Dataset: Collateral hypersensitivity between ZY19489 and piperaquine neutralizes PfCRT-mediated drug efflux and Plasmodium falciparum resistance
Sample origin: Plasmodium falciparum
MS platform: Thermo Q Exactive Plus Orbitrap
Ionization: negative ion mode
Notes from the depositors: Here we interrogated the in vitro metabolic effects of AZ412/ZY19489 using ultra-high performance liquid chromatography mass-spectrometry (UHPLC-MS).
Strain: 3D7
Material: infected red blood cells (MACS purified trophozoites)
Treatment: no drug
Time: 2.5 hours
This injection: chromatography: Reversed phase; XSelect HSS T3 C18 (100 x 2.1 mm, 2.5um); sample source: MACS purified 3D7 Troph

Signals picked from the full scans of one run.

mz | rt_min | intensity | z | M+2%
255.125 | 18.23 | 6.5e4 | - | -
289.214 | 18.24 | 3.1e5 | 1 | -
347.205 | 18.24 | 2.5e5 | 1 | 28
466.330 | 18.25 | 1.9e5 | 1 | -
270.208 | 18.25 | 1.4e5 | 1 | -
508.413 | 18.25 | 1.1e5 | 1 | -
522.356 | 18.25 | 8.3e4 | 1 | -
349.168 | 18.25 | 7.3e4 | - | -
286.203 | 18.25 | 5.8e4 | - | -
414.299 | 18.25 | 5.6e4 | - | -
466.294 | 18.26 | 2.7e5 | 1 | -
268.193 | 18.26 | 1.9e5 | 1 | -
471.345 | 18.26 | 1.9e5 | 1 | -
497.434 | 18.26 | 1.4e5 | 1 | -
447.299 | 18.26 | 1.3e5 | 1 | -
259.122 | 18.26 | 1.1e5 | - | -
398.178 | 18.26 | 9.6e4 | - | -
453.369 | 18.26 | 7.3e4 | 1 | -
264.138 | 18.27 | 1.4e5 | - | -
399.174 | 18.27 | 9.7e4 | - | -
338.271 | 18.27 | 8.3e4 | - | -
383.256 | 18.27 | 7.7e4 | - | -
279.209 | 18.27 | 6.7e4 | - | -
342.172 | 18.27 | 6.1e4 | - | -
312.183 | 18.28 | 4.8e5 | 1 | -
565.460 | 18.28 | 1.8e5 | 1 | -
316.170 | 18.29 | 1.2e5 | 1 | 31
297.183 | 18.29 | 1.1e5 | - | -
314.271 | 18.29 | 7.0e4 | - | -
401.340 | 18.31 | 9.0e4 | 1 | -
345.241 | 18.31 | 5.4e4 | - | -
453.444 | 18.32 | 1.2e5 | 1 | -
279.144 | 18.32 | 8.8e4 | - | -
533.395 | 18.33 | 7.7e4 | - | -
439.320 | 18.34 | 2.6e5 | 1 | -
415.194 | 18.34 | 6.6e4 | - | -
468.309 | 18.34 | 3.0e5 | 1 | -
322.134 | 18.34 | 2.2e5 | 1 | -
298.944 | 18.34 | 2.1e5 | - | -
404.170 | 18.34 | 2.0e5 | - | -
400.272 | 18.34 | 1.9e5 | 1 | -
403.173 | 18.34 | 1.9e5 | 1 | -
526.388 | 18.34 | 1.9e5 | - | -
453.279 | 18.34 | 1.6e5 | - | -
539.335 | 18.34 | 1.2e5 | 1 | -
256.229 | 18.34 | 9.3e4 | - | -
358.170 | 18.34 | 9.2e4 | - | -
454.329 | 18.34 | 7.8e4 | - | -
402.177 | 18.34 | 7.7e4 | - | -
452.315 | 18.34 | 7.6e4 | - | -
456.345 | 18.34 | 6.0e4 | - | -
480.346 | 18.35 | 5.3e5 | 1 | -
360.163 | 18.35 | 4.9e5 | - | -
424.092 | 18.35 | 4.7e5 | 1 | -
525.356 | 18.35 | 4.6e5 | 1 | -
359.166 | 18.35 | 3.6e5 | 1 | -
611.315 | 18.35 | 3.4e5 | - | -
610.320 | 18.35 | 3.3e5 | - | -
330.178 | 18.35 | 3.2e5 | - | -
540.367 | 18.35 | 2.1e5 | 1 | -
469.293 | 18.35 | 2.1e5 | 1 | -
457.329 | 18.35 | 1.9e5 | 1 | -
473.325 | 18.35 | 1.9e5 | - | -
386.256 | 18.35 | 1.6e5 | 1 | -
567.308 | 18.35 | 1.6e5 | - | -
499.304 | 18.35 | 1.5e5 | - | -
493.330 | 18.35 | 1.1e5 | 1 | -
497.325 | 18.35 | 1.0e5 | 1 | 22
439.283 | 18.35 | 9.8e4 | - | -
374.178 | 18.35 | 8.8e4 | - | -
436.320 | 18.35 | 7.6e4 | - | -
459.309 | 18.35 | 6.7e4 | - | -
481.293 | 18.35 | 6.0e4 | - | -
284.151 | 18.36 | 2.4e5 | 1 | -
524.372 | 18.36 | 1.6e5 | 1 | -
511.340 | 18.36 | 1.4e5 | 1 | -
609.324 | 18.36 | 1.3e5 | - | -
262.122 | 18.36 | 1.3e5 | - | -
413.310 | 18.36 | 1.2e5 | - | -
566.313 | 18.36 | 1.1e5 | - | -
513.283 | 18.36 | 1.1e5 | - | -
454.285 | 18.36 | 8.6e4 | - | -
724.416 | 18.36 | 8.2e4 | 1 | -
566.456 | 18.36 | 7.9e4 | 1 | -
483.309 | 18.36 | 7.7e4 | 1 | -
761.620 | 18.36 | 7.4e4 | 1 | -
336.162 | 18.36 | 5.8e4 | - | -
479.314 | 18.36 | 5.6e4 | - | -
569.304 | 18.36 | 5.5e4 | - | -
510.356 | 18.36 | 5.5e4 | - | -
485.342 | 18.37 | 1.6e5 | 1 | -
484.340 | 18.37 | 1.3e5 | - | -
537.356 | 18.37 | 9.3e4 | - | -
284.104 | 18.37 | 7.0e4 | - | -
508.340 | 18.37 | 6.6e4 | - | -
513.356 | 18.37 | 5.8e4 | - | -
511.413 | 18.38 | 1.7e5 | 1 | -
399.361 | 18.38 | 1.1e5 | - | -
612.319 | 18.38 | 9.9e4 | - | -
361.166 | 18.38 | 6.4e4 | - | -
568.310 | 18.38 | 5.8e4 | - | -
434.304 | 18.39 | 4.5e5 | 1 | -
471.309 | 18.39 | 4.0e5 | 1 | -
443.315 | 18.39 | 3.9e5 | 1 | -
470.325 | 18.39 | 2.4e5 | 1 | -
485.325 | 18.39 | 2.2e5 | 1 | -
366.141 | 18.39 | 1.4e5 | - | -
482.361 | 18.39 | 1.1e5 | 1 | -
538.351 | 18.39 | 1.1e5 | 1 | -
324.123 | 18.39 | 9.5e4 | - | -
400.235 | 18.39 | 9.4e4 | - | -
553.351 | 18.39 | 8.5e4 | - | -
449.305 | 18.39 | 8.3e4 | - | -
373.182 | 18.39 | 7.3e4 | - | -
261.171 | 18.39 | 6.5e4 | - | -
580.435 | 18.39 | 6.3e4 | - | -
441.299 | 18.39 | 6.0e4 | - | -
436.221 | 18.39 | 5.9e4 | - | -
474.328 | 18.39 | 5.5e4 | - | -
452.267 | 18.40 | 3.7e5 | 1 | -
529.350 | 18.40 | 1.2e5 | 1 | -
309.152 | 18.40 | 9.9e4 | - | -
541.351 | 18.40 | 8.5e4 | - | -
543.367 | 18.40 | 5.9e4 | - | -
451.320 | 18.41 | 2.3e5 | 1 | -
416.190 | 18.41 | 6.5e4 | - | -
334.167 | 18.41 | 6.3e4 | - | -
274.167 | 18.42 | 4.8e5 | 1 | -
495.346 | 18.42 | 2.1e5 | 1 | -
510.393 | 18.42 | 1.3e5 | 1 | -
538.388 | 18.42 | 1.0e5 | 1 | -
512.372 | 18.42 | 8.6e4 | 1 | -
364.161 | 18.42 | 7.2e4 | - | -
303.194 | 18.43 | 1.3e5 | - | -
364.197 | 18.43 | 9.9e4 | - | -
523.341 | 18.44 | 4.4e5 | 1 | -
338.271 | 18.44 | 3.1e5 | 1 | -
489.296 | 18.44 | 1.2e5 | 1 | -
555.331 | 18.44 | 7.8e4 | 1 | -
555.367 | 18.44 | 7.0e4 | - | -
255.172 | 18.45 | 9.7e4 | - | -
298.194 | 18.45 | 6.3e4 | - | -
481.330 | 18.46 | 2.0e5 | 1 | -
401.216 | 18.47 | 2.6e5 | 1 | 30
483.346 | 18.47 | 1.4e5 | 1 | -
322.165 | 18.47 | 1.3e5 | - | -
336.150 | 18.47 | 8.5e4 | - | -
430.205 | 18.47 | 7.4e4 | - | -
344.194 | 18.47 | 6.9e4 | - | -
429.209 | 18.47 | 5.9e4 | - | -
402.213 | 18.48 | 5.1e5 | 1 | -
522.357 | 18.48 | 1.8e5 | 1 | -
455.351 | 18.48 | 1.8e5 | 1 | -
593.383 | 18.48 | 1.8e5 | 1 | -
358.278 | 18.48 | 1.1e5 | - | -
271.167 | 18.48 | 8.2e4 | - | -
260.188 | 18.48 | 8.1e4 | - | -
539.372 | 18.48 | 7.7e4 | - | -
360.202 | 18.48 | 6.2e4 | - | -
441.335 | 18.49 | 4.9e5 | 1 | -
390.286 | 18.49 | 3.1e5 | 1 | -
295.204 | 18.49 | 2.5e5 | 1 | -
301.214 | 18.49 | 1.8e5 | 1 | -
328.287 | 18.49 | 1.8e5 | 1 | -
453.444 | 18.49 | 1.5e5 | 1 | -
389.289 | 18.49 | 1.4e5 | 1 | 42
525.410 | 18.49 | 1.4e5 | 1 | -
313.121 | 18.49 | 1.4e5 | - | -
252.198 | 18.49 | 1.2e5 | - | -
369.277 | 18.49 | 1.1e5 | - | -
278.154 | 18.49 | 1.0e5 | - | -
497.361 | 18.49 | 9.6e4 | 1 | -
468.346 | 18.49 | 9.5e4 | 1 | -
294.133 | 18.49 | 8.1e4 | - | -
356.282 | 18.49 | 7.1e4 | - | -
481.311 | 18.50 | 2.6e5 | 1 | -
367.298 | 18.50 | 1.9e5 | 1 | -
332.176 | 18.50 | 1.2e5 | - | -
331.180 | 18.50 | 1.1e5 | - | -
250.159 | 18.50 | 7.1e4 | - | -
480.315 | 18.50 | 7.0e4 | - | -
264.138 | 18.51 | 7.1e4 | - | -
468.310 | 18.52 | 3.3e5 | 1 | -
286.240 | 18.52 | 1.4e5 | 1 | -
304.178 | 18.52 | 1.2e5 | - | -
452.315 | 18.52 | 1.1e5 | - | -
285.183 | 18.52 | 1.1e5 | - | -
406.281 | 18.52 | 1.0e5 | - | -
495.419 | 18.52 | 9.2e4 | 1 | -
411.179 | 18.52 | 7.8e4 | - | -
506.362 | 18.52 | 7.4e4 | - | -
306.185 | 18.52 | 7.3e4 | - | -
412.176 | 18.52 | 5.9e4 | - | -
354.266 | 18.53 | 1.8e5 | 1 | -
260.151 | 18.53 | 1.7e5 | - | -
277.133 | 18.53 | 1.3e5 | - | -
340.287 | 18.53 | 1.1e5 | - | -
344.168 | 18.53 | 9.9e4 | - | -
313.178 | 18.53 | 8.4e4 | - | -
343.171 | 18.53 | 8.0e4 | - | -
